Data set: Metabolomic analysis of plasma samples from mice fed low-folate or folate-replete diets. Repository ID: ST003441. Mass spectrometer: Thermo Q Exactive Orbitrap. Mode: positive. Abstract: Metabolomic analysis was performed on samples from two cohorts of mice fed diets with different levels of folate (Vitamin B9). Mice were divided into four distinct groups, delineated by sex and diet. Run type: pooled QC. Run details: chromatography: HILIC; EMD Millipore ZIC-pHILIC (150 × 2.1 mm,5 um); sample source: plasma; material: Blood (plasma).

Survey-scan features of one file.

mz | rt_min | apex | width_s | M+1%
190.050 | 13.20 | 9.2e4 | 40 | -
382.876 | 13.22 | 7.8e4 | 24 | -
164.067 | 13.26 | 8.8e4 | 44 | -
308.091 | 13.41 | 2.1e5 | 13 | -
311.094 | 13.43 | 7.9e4 | 12 | -
246.181 | 13.47 | 1.7e5 | 17 | -
212.106 | 13.47 | 8.0e4 | 18 | -
358.200 | 13.51 | 3.2e5 | 28 | -
130.081 | 13.51 | 1.6e5 | 12 | -
293.218 | 13.51 | 1.2e5 | 19 | -
192.080 | 13.51 | 1.2e5 | 27 | -
185.069 | 13.53 | 1.1e5 | 27 | -
402.164 | 13.53 | 1.1e5 | 31 | -
191.103 | 13.55 | 1.4e5 | 18 | -
147.162 | 13.55 | 8.6e4 | 16 | -
130.127 | 13.55 | 8.0e4 | 13 | -
112.076 | 13.57 | 1.1e5 | 19 | -
359.164 | 13.59 | 3.2e5 | 23 | -
101.107 | 13.59 | 1.5e5 | 21 | -
210.109 | 13.59 | 1.3e5 | 30 | -
413.164 | 13.59 | 1.1e5 | 18 | -
102.091 | 13.59 | 8.6e4 | 29 | -
315.187 | 13.61 | 2.5e5 | 19 | 26
527.251 | 13.61 | 9.6e4 | 18 | -
147.107 | 13.63 | 2.6e5 | 21 | -
130.081 | 13.63 | 2.1e5 | 19 | -
154.124 | 13.63 | 1.7e5 | 21 | -
136.100 | 13.63 | 1.4e5 | 21 | -
84.044 | 13.63 | 8.5e4 | 61 | -
90.094 | 13.65 | 1.8e5 | 22 | -
147.121 | 13.65 | 1.2e5 | 13 | -
147.067 | 13.65 | 1.0e5 | 14 | -
477.270 | 13.65 | 9.2e4 | 16 | -
331.165 | 13.67 | 1.5e5 | 22 | -
130.093 | 13.67 | 9.8e4 | 17 | -
207.051 | 13.69 | 1.6e5 | 27 | -
337.169 | 13.69 | 1.4e5 | 23 | -
177.109 | 13.71 | 1.8e5 | 24 | -
353.147 | 13.71 | 7.9e4 | 28 | -
226.086 | 13.73 | 1.2e5 | 30 | -
199.091 | 13.75 | 1.1e5 | 24 | -
231.069 | 13.81 | 1.5e5 | 23 | -
363.046 | 13.81 | 1.0e5 | 36 | -
209.075 | 13.83 | 1.2e5 | 23 | -
212.105 | 13.83 | 8.9e4 | 18 | -
975.348 | 13.93 | 2.5e5 | 7 | -
853.431 | 13.93 | 2.5e5 | 11 | -
910.461 | 13.93 | 2.1e5 | 17 | -
975.562 | 13.93 | 1.6e5 | 16 | -
910.395 | 13.95 | 2.8e5 | 22 | -
918.325 | 13.95 | 1.8e5 | 7 | -
803.171 | 13.95 | 1.8e5 | 16 | -
803.112 | 13.95 | 1.6e5 | 12 | -
974.991 | 13.95 | 1.1e5 | 6 | 135
915.390 | 13.95 | 1.1e5 | 11 | -
803.289 | 13.97 | 2.9e5 | 7 | -
803.408 | 13.97 | 2.3e5 | 12 | -
858.553 | 13.97 | 1.1e5 | 11 | -
910.127 | 13.99 | 3.4e5 | 23 | -
975.279 | 13.99 | 3.2e5 | 10 | -
853.620 | 13.99 | 3.0e5 | 14 | -
975.136 | 13.99 | 2.8e5 | 22 | -
975.207 | 13.99 | 2.6e5 | 19 | -
918.462 | 13.99 | 1.1e5 | 11 | -
861.181 | 13.99 | 9.8e4 | 11 | -
910.260 | 14.01 | 3.3e5 | 11 | -
175.108 | 14.01 | 1.9e5 | 18 | -
980.846 | 14.01 | 1.2e5 | 10 | -
953.911 | 14.01 | 9.7e4 | 14 | -
910.328 | 14.03 | 3.4e5 | 14 | -
975.422 | 14.03 | 2.0e5 | 17 | -
918.395 | 14.03 | 1.1e5 | 10 | -
858.492 | 14.03 | 1.1e5 | 13 | -
175.179 | 14.05 | 3.1e5 | 13 | -
803.350 | 14.05 | 2.8e5 | 13 | -
860.932 | 14.05 | 2.8e5 | 8 | -
853.681 | 14.05 | 2.5e5 | 18 | -
803.525 | 14.05 | 2.2e5 | 13 | -
853.307 | 14.05 | 2.1e5 | 22 | -
915.659 | 14.05 | 1.5e5 | 12 | -
915.590 | 14.05 | 9.9e4 | 13 | -
212.106 | 14.05 | 9.3e4 | 12 | -
175.111 | 14.07 | 6.5e5 | 10 | -
853.368 | 14.07 | 2.8e5 | 13 | 61
803.230 | 14.07 | 2.2e5 | 24 | -
758.773 | 14.07 | 1.9e5 | 7 | -
918.263 | 14.07 | 1.8e5 | 16 | -
259.075 | 14.07 | 1.3e5 | 24 | -
180.074 | 14.07 | 1.3e5 | 17 | -
253.096 | 14.07 | 1.1e5 | 23 | -
386.206 | 14.09 | 8.1e5 | 17 | -
853.556 | 14.09 | 3.2e5 | 13 | -
910.061 | 14.09 | 1.7e5 | 25 | -
168.069 | 14.09 | 8.0e4 | 24 | -
219.083 | 14.11 | 9.6e5 | 19 | -
853.494 | 14.11 | 4.6e5 | 25 | -
349.230 | 14.11 | 2.4e5 | 12 | -
167.104 | 14.11 | 2.2e5 | 19 | -
803.467 | 14.11 | 1.9e5 | 23 | -
138.105 | 14.11 | 1.6e5 | 22 | -
